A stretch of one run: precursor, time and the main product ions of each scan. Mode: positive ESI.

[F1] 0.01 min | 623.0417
#|MZ|INTENSITY
1|289.943|4
2|331.953|8
3|393.970|19
4|413.976|10
5|415.970|11
6|455.989|14
7|457.985|6
8|475.992|19
9|477.989|30
10|478.988|5
11|540.006|86
12|541.009|9
13|558.016|29
14|623.033|100

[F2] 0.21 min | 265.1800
#|MZ|INTENSITY
1|81.045|15
2|82.983|6
3|84.081|6
4|86.097|15
5|98.976|7
6|108.961|24
7|116.987|5
8|122.071|100
9|123.072|5
10|126.972|27
11|127.973|6
12|128.971|5
13|134.999|7
14|138.972|10
15|144.047|49
16|144.984|19
17|145.983|5
18|146.043|5
19|146.982|6
20|154.967|14
21|156.968|6
22|162.994|39
23|163.995|11
24|164.992|10
25|172.978|9
26|174.976|5
27|181.003|4
28|182.962|14
29|183.962|5
30|190.988|16
31|191.989|5
32|200.973|9
33|212.130|8
34|218.984|23
35|219.987|5
36|220.983|6

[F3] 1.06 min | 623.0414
#|MZ|INTENSITY
1|289.944|6
2|331.954|11
3|351.961|7
4|393.971|22
5|413.976|14
6|415.971|12
7|455.987|19
8|457.985|8
9|475.993|27
10|477.989|48
11|478.996|6
12|540.007|100
13|541.008|16
14|558.017|31
15|559.015|5

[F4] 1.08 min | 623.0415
#|MZ|INTENSITY
1|125.992|6
2|331.952|6
3|351.963|8
4|353.955|6
5|373.966|4
6|393.970|22
7|395.968|4
8|413.975|15
9|415.973|11
10|455.991|17
11|457.988|7
12|475.993|19
13|477.989|42
14|478.991|5
15|540.007|100
16|541.008|9
17|558.017|28

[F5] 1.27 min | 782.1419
#|MZ|INTENSITY
1|144.080|100
2|145.085|13
3|157.084|14
4|158.088|4
5|161.106|21
6|162.111|3
7|622.025|14

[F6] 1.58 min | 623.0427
#|MZ|INTENSITY
1|309.955|4
2|331.955|11
3|351.957|8
4|393.971|14
5|413.977|16
6|415.975|15
7|455.988|17
8|457.983|5
9|475.994|16
10|477.987|37
11|540.006|100
12|541.009|8
13|558.016|31
14|559.018|4

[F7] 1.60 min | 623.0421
#|MZ|INTENSITY
1|289.943|4
2|331.953|8
3|351.959|8
4|393.970|18
5|395.967|5
6|413.979|8
7|415.973|14
8|455.985|18
9|457.988|5
10|475.994|18
11|477.990|36
12|478.992|5
13|540.006|100
14|541.008|10
15|558.017|30

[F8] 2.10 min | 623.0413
#|MZ|INTENSITY
1|269.936|5
2|289.940|5
3|290.928|4
4|291.937|4
5|331.956|6
6|393.972|18
7|413.976|8
8|415.973|14
9|455.988|14
10|457.987|5
11|475.993|21
12|477.986|28
13|478.988|5
14|540.006|100
15|541.012|5
16|558.017|31
17|559.019|6

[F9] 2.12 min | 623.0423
#|MZ|INTENSITY
1|125.992|4
2|274.934|4
3|289.945|4
4|331.956|7
5|351.957|6
6|393.972|14
7|413.974|10
8|415.973|6
9|455.988|19
10|457.980|5
11|475.996|16
12|477.990|30
13|540.007|100
14|541.009|10
15|558.017|23

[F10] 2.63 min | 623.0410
#|MZ|INTENSITY
1|289.945|6
2|331.954|12
3|351.959|9
4|353.950|5
5|393.972|21
6|395.965|5
7|413.978|10
8|415.970|10
9|455.985|20
10|457.986|6
11|475.994|20
12|477.990|42
13|478.986|6
14|540.006|100
15|541.008|14
16|558.018|35

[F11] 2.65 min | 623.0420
#|MZ|INTENSITY
1|331.948|5
2|351.961|10
3|393.970|12
4|413.976|9
5|415.969|10
6|455.988|16
7|457.983|9
8|475.994|12
9|477.991|29
10|540.006|77
11|541.011|10
12|558.018|25
13|559.020|5
14|623.033|100

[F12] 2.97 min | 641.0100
#|MZ|INTENSITY
1|277.009|19
2|310.729|20
3|459.289|26
4|522.113|26
5|564.821|19
6|622.031|42
7|639.283|100
8|641.004|62

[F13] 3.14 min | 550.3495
#|MZ|INTENSITY
1|86.097|26
2|89.059|18
3|133.087|16
4|139.038|18
5|160.991|15
6|199.118|16
7|328.007|14
8|392.874|16
9|481.265|100
10|483.259|22

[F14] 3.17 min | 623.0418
#|MZ|INTENSITY
1|125.991|5
2|289.943|5
3|329.956|4
4|331.954|8
5|351.961|5
6|393.973|19
7|413.978|12
8|415.972|12
9|455.990|17
10|457.983|7
11|475.995|18
12|477.989|34
13|478.989|5
14|540.005|100
15|541.009|10
16|558.015|33
17|559.028|6

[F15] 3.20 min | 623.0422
#|MZ|INTENSITY
1|290.927|5
2|329.955|5
3|331.952|6
4|351.960|7
5|353.954|5
6|393.969|13
7|413.978|13
8|415.973|11
9|455.987|14
10|457.987|5
11|475.996|16
12|477.990|39
13|540.006|100
14|541.006|10
15|558.016|30
16|559.021|6

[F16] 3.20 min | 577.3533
#|MZ|INTENSITY
1|73.064|7
2|89.059|87
3|99.045|8
4|101.060|26
5|131.068|7
6|133.086|100
7|145.086|18
8|163.038|9
9|177.109|16
10|178.116|6
11|195.122|7
12|251.154|6
13|275.029|6
14|354.021|6

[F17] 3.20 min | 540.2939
#|MZ|INTENSITY
1|70.064|8
2|86.097|4
3|113.073|3
4|116.051|4
5|116.070|5
6|144.049|4
7|159.094|5
8|187.090|13
9|188.093|3
10|209.083|3
11|213.124|100
12|214.127|19
13|215.087|12
14|215.131|4
15|300.171|5

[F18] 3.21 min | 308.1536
#|MZ|INTENSITY
1|131.007|6
2|136.075|12
3|145.017|12
4|167.060|7
5|172.908|6
6|189.047|7
7|193.038|7
8|198.086|8
9|206.925|5
10|211.086|9
11|215.023|8
12|233.072|8
13|238.067|6
14|242.113|12
15|263.080|16
16|264.124|10
17|286.135|7
18|308.150|100

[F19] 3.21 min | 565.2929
#|MZ|INTENSITY
1|179.088|6
2|201.122|4
3|314.070|4
4|371.064|5
5|422.992|5
6|459.896|5
7|565.285|100

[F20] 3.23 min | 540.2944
#|MZ|INTENSITY
1|70.065|11
2|116.053|7
3|116.070|12
4|187.091|17
5|213.124|100
6|214.125|9
7|215.085|27

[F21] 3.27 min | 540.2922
#|MZ|INTENSITY
1|70.064|18
2|116.053|9
3|187.089|24
4|213.123|100
5|214.125|34
6|215.084|12
7|328.151|8
8|347.136|9
9|387.111|7
10|481.271|16
11|482.283|8

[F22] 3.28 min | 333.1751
#|MZ|INTENSITY
1|189.046|17
2|211.093|16
3|243.117|14
4|261.005|14
5|277.093|27
6|330.157|21
7|330.662|100
8|331.666|14

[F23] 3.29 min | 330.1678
#|MZ|INTENSITY
1|137.057|7
2|147.121|4
3|202.895|3
4|207.052|3
5|233.072|5
6|233.109|11
7|242.113|8
8|245.071|7
9|255.118|8
10|263.075|6
11|264.118|5
12|277.095|5
13|277.133|5
14|277.963|3
15|278.129|3
16|286.134|6
17|307.105|3
18|308.147|19
19|321.121|6
20|330.163|100

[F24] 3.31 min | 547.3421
#|MZ|INTENSITY
1|89.060|100
2|133.086|76
3|134.089|10
4|136.075|11
5|143.119|5
6|177.111|26
7|215.104|6
8|215.142|7
9|332.170|5
10|412.219|5
11|427.197|7

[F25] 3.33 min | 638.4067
#|MZ|INTENSITY
1|133.086|9
2|187.106|14
3|196.145|15
4|197.128|14
5|213.127|16
6|214.157|14
7|242.148|18
8|300.195|15
9|307.174|11
10|325.190|13
11|343.198|33
12|569.310|100
13|570.253|9
14|570.311|25
15|573.379|9
16|602.025|9
17|635.314|10

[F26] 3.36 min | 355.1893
#|MZ|INTENSITY
1|56.968|5
2|133.087|4
3|145.082|4
4|176.068|7
5|193.038|5
6|233.070|4
7|252.088|4
8|277.099|6
9|303.105|5
10|308.153|5
11|330.161|12
12|330.663|28
13|352.177|13
14|352.676|100
15|353.179|34
16|353.678|6

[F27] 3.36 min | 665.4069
#|MZ|INTENSITY
1|87.044|11
2|89.059|48
3|90.062|6
4|101.059|6
5|133.085|100
6|134.089|8
7|145.085|12
8|177.112|32
9|189.112|3
10|190.117|3
11|221.138|7
12|233.135|3
13|259.155|4
14|622.024|3

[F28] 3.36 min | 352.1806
#|MZ|INTENSITY
1|89.057|9
2|133.083|6
3|145.016|11
4|167.063|9
5|181.032|6
6|189.045|11
7|195.067|7
8|207.053|17
9|211.091|12
10|220.094|8
11|225.071|5
12|233.067|23
13|233.104|21
14|251.079|9
15|255.120|10
16|263.084|11
17|264.123|17
18|277.092|18
19|281.089|6
20|283.038|6
21|286.138|12
22|289.093|11
23|292.875|5
24|295.106|6
25|299.143|6
26|307.106|7
27|308.148|26
28|317.153|6
29|321.124|6
30|330.161|100
31|330.666|15
32|331.158|6
33|337.909|5

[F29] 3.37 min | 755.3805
#|MZ|INTENSITY
1|139.049|4
2|287.054|72
3|288.056|23
4|289.067|4
5|551.788|4
6|595.457|4
7|687.376|100
8|688.379|19
9|709.377|10
10|710.364|6

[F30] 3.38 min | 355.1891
#|MZ|INTENSITY
1|109.031|22
2|199.178|22
3|220.935|27
4|297.114|22
5|299.164|28
6|321.122|26
7|332.146|22
8|352.677|100
9|353.170|46

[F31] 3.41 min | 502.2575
#|MZ|INTENSITY
1|276.232|36
2|319.128|41
3|381.686|40
4|418.720|84
5|477.732|41
6|500.755|100

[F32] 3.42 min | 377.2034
#|MZ|INTENSITY
1|84.082|5
2|86.096|6
3|120.079|19
4|121.082|4
5|137.062|4
6|195.050|4
7|203.066|3
8|217.096|4
9|217.133|6
10|229.155|9
11|233.072|8
12|233.165|10
13|234.023|3
14|242.110|4
15|245.132|4
16|261.164|5
17|286.135|5
18|321.656|4
19|325.402|4
20|327.127|6
21|330.166|5
22|330.659|4
23|340.323|3
24|349.183|5
25|352.178|17
26|352.679|7
27|353.174|7
28|368.366|5
29|374.191|18
30|374.690|100
31|375.192|48
32|375.693|16

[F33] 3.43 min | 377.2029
#|MZ|INTENSITY
1|70.064|3
2|86.095|6
3|89.060|8
4|120.080|8
5|149.011|4
6|167.068|4
7|229.158|9
8|230.157|7
9|233.069|5
10|233.162|3
11|249.932|3
12|251.077|6
13|263.138|7
14|264.127|5
15|277.099|5
16|282.912|5
17|285.116|12
18|290.109|5
19|305.155|3
20|307.107|6
21|327.121|4
22|329.132|3
23|330.927|5
24|339.675|3
25|349.184|11
26|352.177|8
27|352.676|17
28|353.172|4
29|353.684|5
30|361.201|4
31|374.190|32
32|374.691|100
33|375.136|5
34|375.188|49
35|375.691|18

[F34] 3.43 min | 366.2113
#|MZ|INTENSITY
1|89.060|92
2|133.087|64
3|145.085|21
4|173.077|8
5|174.056|9
6|217.108|26
7|243.113|13
8|254.009|8
9|261.130|29
10|262.134|11
11|273.130|12
12|305.155|62
13|317.154|36
14|318.158|8
15|331.162|11
16|349.184|100
17|350.182|16
18|361.182|81
19|362.191|8

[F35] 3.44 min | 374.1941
#|MZ|INTENSITY
1|89.059|11
2|120.080|10
3|163.028|7
4|183.082|7
5|207.058|9
6|225.063|8
7|229.152|32
8|233.103|9
9|242.113|9
10|251.079|13
11|252.075|8
12|255.122|11
13|264.123|14
14|277.095|19
15|277.133|12
16|285.114|7
17|286.137|16
18|299.149|15
19|307.106|15
20|308.152|24
21|321.163|8
22|330.166|19
23|333.120|11
24|349.178|8
25|352.176|100
26|352.676|40
27|353.180|12

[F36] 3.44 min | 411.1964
#|MZ|INTENSITY
1|120.082|5
2|267.057|4
3|277.098|5
4|295.348|4
5|329.033|5
6|354.156|5
7|367.114|6
8|377.195|100
9|377.696|54
10|378.201|6
11|385.180|8
12|385.679|11
13|386.175|7
14|393.169|8

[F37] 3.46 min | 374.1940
#|MZ|INTENSITY
1|70.065|8
2|120.078|8
3|137.059|4
4|149.021|4
5|160.053|4
6|229.154|29
7|251.073|5
8|261.196|3
9|264.121|3
10|285.108|4
11|286.140|4
12|297.114|4
13|307.112|5
14|307.991|4
15|308.151|5
16|328.100|3
17|330.918|5
18|352.174|9
19|352.676|5
20|372.236|3
21|374.189|100

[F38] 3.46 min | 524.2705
#|MZ|INTENSITY
1|89.058|2
2|159.170|2
3|213.120|3
4|215.141|8
5|268.142|2
6|307.978|3
7|310.226|3
8|357.025|2
9|402.008|2
10|425.283|3
11|440.224|4
12|440.728|3
13|487.197|3
14|493.760|3
15|516.310|2
16|521.245|6
17|521.762|5
18|522.265|2
19|522.759|5
20|524.263|100

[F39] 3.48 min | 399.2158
#|MZ|INTENSITY
1|89.059|11
2|115.957|3
3|133.087|3
4|233.071|3
5|299.143|3
6|305.158|5
7|317.154|3
8|321.659|3
9|349.178|3
10|361.187|4
11|374.185|6
12|374.689|14
13|375.190|4
14|393.210|5
15|396.200|51
16|396.703|100
17|397.205|43
18|397.705|16

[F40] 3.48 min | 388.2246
#|MZ|INTENSITY
1|83.050|6
2|89.059|99
3|90.060|7
4|101.059|10
5|133.086|68
6|134.091|11
7|144.076|13
8|145.086|19
9|173.077|24
10|177.111|40
11|217.104|26
12|221.132|7
13|261.130|33
14|273.128|20
15|287.148|10
16|305.157|76
17|306.158|13
18|317.157|30
19|331.178|8
20|349.182|100
21|350.183|19
22|361.183|85
23|362.184|25

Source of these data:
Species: Homo sapiens
Instrument: maXis
Preparation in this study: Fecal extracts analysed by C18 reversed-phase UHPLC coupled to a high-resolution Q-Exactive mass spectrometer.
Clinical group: Crohn's disease
Material: feces
Dataset: IBD Severity Part 2 Human Samples
Keywords: Human, IBD, Fecal, Serum
Accession: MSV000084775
